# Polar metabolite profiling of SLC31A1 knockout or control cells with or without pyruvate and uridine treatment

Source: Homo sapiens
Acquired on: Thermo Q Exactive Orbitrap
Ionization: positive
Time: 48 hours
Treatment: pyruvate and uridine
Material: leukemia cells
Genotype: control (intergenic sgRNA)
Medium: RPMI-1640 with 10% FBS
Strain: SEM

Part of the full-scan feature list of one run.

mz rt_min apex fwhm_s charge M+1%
521.096 7.02 6.3e4 12 - -
301.102 7.02 5.3e4 15 - -
329.097 7.02 5.0e4 15 - -
328.063 7.02 4.7e4 10 - -
274.080 7.05 3.9e5 12 - -
190.107 7.05 3.6e5 24 - -
538.004 7.05 3.0e5 12 1 25
258.072 7.05 2.5e5 15 - -
386.118 7.05 2.5e5 15 - -
239.066 7.05 2.3e5 21 - -
433.107 7.05 2.3e5 16 - -
320.077 7.05 2.2e5 13 - -
345.080 7.05 2.2e5 61 - -
361.123 7.05 1.9e5 16 - -
305.097 7.05 1.9e5 15 - -
165.066 7.05 1.6e5 19 - -
317.085 7.05 1.6e5 16 - -
331.112 7.05 1.6e5 52 - -
217.118 7.05 1.5e5 18 - -
415.097 7.05 1.4e5 15 - -
304.102 7.05 1.4e5 15 - -
431.091 7.05 1.4e5 16 - -
229.118 7.05 1.3e5 13 - -
227.066 7.05 1.2e5 19 - -
347.107 7.05 1.2e5 16 - -
317.097 7.05 1.1e5 13 - -
559.995 7.05 1.0e5 9 - -
442.154 7.05 9.9e4 13 - -
205.082 7.05 9.6e4 16 - -
158.081 7.05 9.3e4 21 - -
259.056 7.05 9.0e4 12 - -
121.076 7.05 9.0e4 27 - -
413.066 7.05 8.6e4 16 - -
258.108 7.05 8.6e4 13 - -
310.112 7.05 8.4e4 16 - -
415.082 7.05 7.7e4 16 - -
297.107 7.05 7.7e4 25 - -
240.086 7.05 7.5e4 13 - -
538.140 7.05 7.5e4 12 - -
95.060 7.05 7.3e4 72 - -
333.081 7.05 7.2e4 13 - -
417.064 7.05 7.0e4 18 - -
409.084 7.05 6.7e4 16 - -
136.039 7.05 6.7e4 31 - -
374.107 7.05 5.7e4 9 - -
151.050 7.05 5.5e4 13 - -
274.092 7.05 5.3e4 15 - -
367.061 7.05 5.2e4 12 - -
476.035 7.05 5.2e4 12 - -
198.076 7.05 5.0e4 57 - -
388.086 7.05 4.9e4 10 - -
378.101 7.05 4.7e4 9 - -
156.102 7.07 3.8e5 19 - -
183.076 7.07 3.4e5 19 - -
160.133 7.07 3.0e5 15 - -
72.081 7.07 3.0e5 19 - -
463.088 7.07 2.7e5 16 - -
306.081 7.07 2.3e5 15 - -
272.076 7.07 2.2e5 15 - -
233.065 7.07 2.0e5 18 - -
371.052 7.07 1.9e5 13 - -
154.050 7.07 1.9e5 30 - -
187.108 7.07 1.9e5 12 - -
302.097 7.07 1.6e5 10 - -
454.054 7.07 1.5e5 13 - -
199.071 7.07 1.4e5 19 - -
146.081 7.07 1.4e5 60 - -
424.107 7.07 1.3e5 18 - -
341.096 7.07 1.3e5 19 - -
441.060 7.07 1.3e5 15 - -
277.055 7.07 1.2e5 18 - -
315.070 7.07 1.1e5 33 - -
126.055 7.07 1.1e5 161 - -
261.144 7.07 1.1e5 12 - -
172.024 7.07 1.0e5 13 - -
353.118 7.07 9.8e4 10 - -
361.075 7.07 9.2e4 13 - -
318.080 7.07 9.1e4 15 - -
313.102 7.07 9.0e4 25 - -
423.048 7.07 8.2e4 6 - -
405.112 7.07 8.1e4 16 - -
241.081 7.07 7.8e4 24 - -
512.160 7.07 7.8e4 57 - -
326.107 7.07 6.9e4 10 - -
177.066 7.07 6.5e4 132 - -
380.154 7.07 6.4e4 16 - -
527.097 7.07 6.1e4 9 - -
115.123 7.07 5.8e4 91 - -
384.103 7.07 5.8e4 24 - -
540.092 7.07 5.6e4 10 - -
160.097 7.07 5.3e4 18 - -
293.086 7.07 4.9e4 19 - -
167.154 7.10 3.0e5 155 - -
111.092 7.10 2.6e5 42 - -
391.086 7.10 2.4e5 15 - -
480.114 7.10 1.2e5 18 - -
510.144 7.10 1.2e5 21 - -
241.045 7.10 1.2e5 13 - -
442.098 7.10 1.1e5 16 - -
166.050 7.10 1.0e5 25 - -
158.045 7.10 9.0e4 18 - -
334.112 7.10 8.9e4 19 - -
238.082 7.10 7.6e4 15 - -
482.149 7.10 7.6e4 10 - -
376.133 7.10 7.4e4 15 - -
288.071 7.10 6.4e4 10 - -
329.086 7.10 6.3e4 22 - -
452.320 7.10 6.2e4 98 - -
257.065 7.10 6.0e4 15 - -
75.100 7.10 5.7e4 28 - -
246.145 7.10 5.6e4 6 - -
114.055 7.10 5.5e4 39 - -
332.097 7.10 5.3e4 13 - -
157.097 7.12 2.4e5 19 - -
158.092 7.12 1.2e5 18 - -
165.113 7.12 1.1e5 128 - -
215.102 7.12 1.1e5 21 - -
391.122 7.12 9.9e4 33 - -
582.144 7.12 9.5e4 15 - -
373.074 7.12 9.3e4 24 - -
327.069 7.12 9.1e4 28 - -
386.167 7.12 9.0e4 15 - -
170.045 7.12 8.0e4 37 - -
436.107 7.12 7.6e4 12 - -
447.111 7.12 7.2e4 12 - -
136.022 7.12 6.8e4 33 - -
300.064 7.12 6.7e4 16 - -
219.019 7.12 6.6e4 7 - -
175.071 7.12 6.5e4 33 - -
460.202 7.12 6.2e4 13 - -
140.034 7.12 6.0e4 33 - -
170.117 7.12 5.8e4 46 - -
205.090 7.12 4.9e4 24 - -
116.037 7.15 2.9e5 13 - -
183.029 7.15 2.6e5 15 - -
117.068 7.15 2.5e5 18 - -
176.092 7.15 2.0e5 21 - -
155.034 7.15 1.2e5 22 - -
485.070 7.15 1.1e5 16 - -
121.087 7.15 8.1e4 10 - -
172.116 7.15 7.7e4 52 - -
289.072 7.17 2.9e5 16 - -
261.060 7.17 2.8e5 33 - -
141.018 7.17 2.8e5 19 - -
191.103 7.17 2.3e5 52 - -
389.122 7.17 1.6e5 21 - -
173.044 7.17 1.5e5 25 - -
113.023 7.17 1.5e5 18 - -
533.130 7.17 1.3e5 16 - -
244.093 7.17 1.2e5 30 - -
499.066 7.17 8.9e4 16 - -
87.044 7.17 8.1e4 12 - -
71.013 7.17 7.9e4 21 - -
329.004 7.17 7.3e4 64 - -
179.081 7.17 7.0e4 40 - -
228.058 7.17 6.5e4 13 - -
199.060 7.17 6.0e4 31 - -
209.044 7.20 2.5e5 27 - -
116.077 7.20 1.2e5 24 - -
211.071 7.20 1.2e5 21 - -
652.185 7.20 1.2e5 19 - -
515.119 7.20 1.0e5 15 - -
154.044 7.20 8.0e4 60 - -
181.049 7.20 7.8e4 31 - -
486.107 7.20 7.1e4 24 - -
146.117 7.20 6.4e4 9 - -
79.029 7.20 5.8e4 24 - -
163.111 7.20 5.5e4 13 - -
101.060 7.20 5.2e4 10 - -
241.154 7.22 3.3e5 21 - -
555.109 7.22 2.5e5 16 - -
246.061 7.22 2.3e5 58 - -
116.038 7.22 1.9e5 22 - -
326.084 7.22 1.0e5 27 - -
547.128 7.22 6.3e4 16 - -
648.190 7.22 5.5e4 7 - -
120.101 7.22 5.4e4 27 - -
243.050 7.22 5.1e4 16 - -
279.070 7.25 1.9e5 51 - -
333.128 7.25 1.3e5 78 - -
377.086 7.25 1.1e5 10 - -
344.096 7.25 1.1e5 57 - -
285.071 7.25 9.6e4 82 - -
415.007 7.25 7.0e4 16 - -
138.091 7.25 6.0e4 36 - -
81.045 7.27 2.1e5 243 - -
182.165 7.27 1.3e5 99 - -
399.068 7.27 1.1e5 13 - -
263.057 7.27 1.0e5 16 - -
263.188 7.27 9.2e4 19 - -
179.034 7.27 7.6e4 27 - -
496.147 7.27 7.6e4 15 - -
75.055 7.27 6.2e4 10 - -
344.057 7.27 6.2e4 37 - -
217.070 7.27 5.6e4 16 - -
110.060 7.27 4.8e4 13 - -
222.091 7.27 4.2e4 16 - -
347.096 7.30 3.4e5 54 1 22
319.063 7.30 2.8e5 39 - -
428.091 7.30 1.9e5 19 - -
213.106 7.30 1.3e5 19 - -
301.031 7.30 1.1e5 28 - -
85.028 7.30 1.0e5 38 - -
256.105 7.30 9.0e4 9 - -
466.153 7.30 7.4e4 52 - -
198.048 7.30 6.3e4 16 - -
73.028 7.30 5.8e4 13 - -
215.139 7.30 5.5e4 13 - -
147.044 7.32 2.5e5 15 - -
367.048 7.32 2.4e5 31 - -
169.061 7.32 1.3e5 34 - -
389.030 7.32 1.3e5 25 - -
172.133 7.32 1.2e5 54 - -
462.160 7.32 9.5e4 25 - -
453.172 7.32 7.9e4 12 - -
207.124 7.32 5.8e4 37 - -
221.119 7.32 4.4e4 10 - -
119.049 7.35 2.6e5 15 - -
327.102 7.35 1.8e5 35 - -
189.123 7.35 1.7e5 18 - -
144.096 7.35 1.6e5 13 - -
153.066 7.35 1.6e5 31 - -
118.065 7.35 1.0e5 12 - -
140.126 7.35 8.0e4 81 - -
218.085 7.35 7.6e4 21 - -
318.079 7.35 7.3e4 36 - -
158.081 7.35 5.1e4 17 - -
148.087 7.35 5.0e4 16 - -
223.108 7.35 4.1e4 9 - -
786.157 7.37 1.9e5 12 - -
257.090 7.37 1.4e5 18 - -
144.029 7.37 8.3e4 16 - -
233.135 7.37 6.8e4 13 - -
231.069 7.37 5.7e4 15 - -
202.180 7.37 5.5e4 27 - -
358.367 7.37 4.9e4 19 - -
129.092 7.40 8.2e4 13 - -
256.081 7.40 7.5e4 17 - -
366.051 7.40 6.9e4 31 - -
319.076 7.40 6.7e4 18 - -
290.268 7.40 4.6e4 23 - -
163.071 7.40 3.8e4 14 - -
128.071 7.42 2.8e5 21 - -
201.051 7.42 2.2e5 23 - -
258.097 7.42 1.8e5 24 - -
234.077 7.42 1.1e5 43 - -
318.117 7.42 9.5e4 36 - -
171.096 7.42 9.2e4 15 - -
177.160 7.42 6.9e4 36 - -
200.103 7.42 5.6e4 21 - -
206.102 7.45 3.7e5 18 - -
208.045 7.45 2.1e5 48 - -
233.113 7.45 1.5e5 41 - -
123.079 7.45 1.0e5 24 - -
229.154 7.45 9.5e4 24 - -
122.081 7.47 1.5e5 15 - -
379.086 7.47 9.1e4 23 - -
120.061 7.47 8.1e4 33 - -
117.068 7.47 7.9e4 8 - -
286.054 7.47 7.6e4 32 - -
401.067 7.52 5.5e4 17 - -
164.067 7.55 2.0e5 42 - -
206.066 7.55 1.8e5 39 - -
246.001 7.55 5.9e4 33 - -
175.090 7.55 5.3e4 23 - -
75.100 7.55 4.4e4 23 - -
116.067 7.57 8.1e4 14 - -
178.050 7.57 5.1e4 9 - -
313.143 7.57 4.9e4 15 - -
182.092 7.57 3.7e4 11 - -
89.034 7.60 1.4e5 23 - -
236.014 7.60 1.1e5 30 - -
302.086 7.62 1.3e5 57 - -
123.040 7.62 1.2e5 39 - -
319.112 7.62 9.0e4 40 - -
469.094 7.62 5.8e4 12 - -
482.149 7.62 5.0e4 21 - -
721.501 7.62 4.5e4 15 - -
444.378 7.62 4.3e4 26 - -
447.111 7.65 1.4e5 26 - -
141.139 7.65 7.4e4 49 - -
218.113 7.65 5.6e4 15 - -
296.072 7.65 5.5e4 11 - -
443.078 7.65 5.4e4 17 - -
215.103 7.65 5.2e4 14 - -
198.149 7.65 4.6e4 27 - -
147.055 7.65 4.3e4 11 - -
191.102 7.67 2.2e5 20 - -
261.108 7.67 1.1e5 66 - -
195.038 7.67 6.8e4 12 - -
273.108 7.67 5.4e4 29 - -
348.128 7.67 5.1e4 19 - -
229.082 7.70 2.8e5 57 - -
130.159 7.70 2.7e5 60 - -
318.128 7.70 1.7e5 17 - -
335.096 7.70 1.1e5 46 - -
385.072 7.70 9.7e4 64 - -
372.091 7.70 5.8e4 18 - -
162.076 7.72 2.8e5 61 - -
390.102 7.72 1.3e5 48 - -
366.138 7.72 1.2e5 91 - -
212.055 7.72 8.9e4 61 - -
510.145 7.72 7.9e4 39 - -
144.102 7.72 7.0e4 12 - -
84.064 7.72 4.9e4 11 - -
168.077 7.75 2.6e5 18 - -
307.065 7.75 1.9e5 37 - -
367.016 7.75 8.7e4 9 - -
448.118 7.75 7.5e4 11 - -
157.049 7.75 7.2e4 20 - -
246.097 7.77 3.1e5 26 - -
346.086 7.77 7.4e4 24 - -
270.118 7.77 6.2e4 17 - -
301.066 7.77 5.7e4 10 - -
354.082 7.80 2.5e5 12 - -
391.086 7.80 2.5e5 27 1 23
245.076 7.80 1.9e5 36 - -
403.083 7.80 1.6e5 61 - -
205.191 7.80 1.6e5 102 - -
376.133 7.80 1.1e5 63 - -
306.074 7.80 6.8e4 12 - -
355.063 7.80 5.8e4 21 - -
361.074 7.80 5.6e4 15 - -
312.092 7.80 5.0e4 13 - -
419.080 7.80 4.6e4 14 - -
217.070 7.82 1.1e5 31 - -
292.083 7.82 9.6e4 12 - -
277.074 7.82 9.5e4 40 - -
358.042 7.82 8.0e4 7 - -
323.079 7.82 7.7e4 85 - -
308.097 7.82 7.4e4 49 - -
209.003 7.82 6.4e4 9 - -
415.097 7.82 6.4e4 10 - -
406.096 7.82 5.5e4 15 - -
384.113 7.82 5.2e4 12 - -
330.128 7.82 4.9e4 10 - -
227.183 7.82 3.9e4 14 - -
359.038 7.85 3.5e5 9 - -
243.097 7.85 1.7e5 24 - -
244.129 7.85 1.1e5 16 - -
250.988 7.85 8.2e4 94 - -
403.097 7.87 2.4e5 36 1 27
213.123 7.87 1.3e5 58 - -
148.097 7.87 9.4e4 57 - -
121.039 7.87 8.1e4 9 - -
161.165 7.87 7.9e4 33 - -
370.042 7.87 7.5e4 9 - -
256.045 7.87 7.3e4 16 - -
225.048 7.87 6.1e4 7 - -
394.104 7.87 5.3e4 10 - -
279.090 7.87 4.9e4 22 - -
317.096 7.87 4.4e4 16 - -
163.071 7.90 2.4e5 12 - -
139.050 7.90 1.7e5 19 - -
160.024 7.90 1.6e5 37 - -
349.086 7.90 1.6e5 19 - -
151.029 7.90 1.4e5 25 - -
178.035 7.90 1.0e5 54 - -
584.144 7.90 8.9e4 10 - -
384.091 7.90 6.7e4 9 - -
316.101 7.90 6.6e4 63 - -
336.128 7.90 5.6e4 43 - -
158.092 7.90 4.8e4 18 - -
363.139 7.90 4.8e4 6 - -
172.060 7.92 3.8e5 31 - -
430.089 7.92 3.5e5 60 - -
149.027 7.92 3.3e5 12 - -
331.043 7.92 3.0e5 10 - -
195.061 7.92 2.2e5 42 - -
500.105 7.92 1.9e5 12 - -
196.060 7.92 1.8e5 37 - -
221.065 7.92 1.8e5 13 - -
362.107 7.92 1.8e5 46 - -
326.088 7.92 1.8e5 16 - -
292.102 7.92 1.7e5 79 - -
316.063 7.92 1.2e5 70 - -
264.107 7.92 1.1e5 39 - -
152.071 7.92 4.7e4 24 - -
216.050 7.95 3.9e5 12 - -
385.127 7.95 3.6e5 15 1 22
332.060 7.95 1.5e5 18 - -
191.979 7.95 1.5e5 10 - -
178.123 7.95 1.1e5 21 - -
154.044 7.95 1.0e5 28 - -
333.059 7.95 9.7e4 9 - -
328.103 7.95 9.7e4 6 - -
272.087 7.95 9.5e4 40 - -
420.317 7.95 8.5e4 207 - -
294.117 7.95 7.2e4 22 - -
263.024 7.95 6.4e4 7 - -
456.069 7.95 6.3e4 12 - -
130.086 7.95 5.8e4 9 - -
192.038 7.97 2.2e5 19 - -
192.120 7.97 2.0e5 12 - -
356.107 7.97 1.0e5 36 - -
554.131 7.97 9.9e4 22 - -
325.030 7.97 7.4e4 6 - -
249.080 7.97 6.4e4 45 - -
362.043 7.97 5.9e4 15 - -
458.085 7.97 5.0e4 15 - -
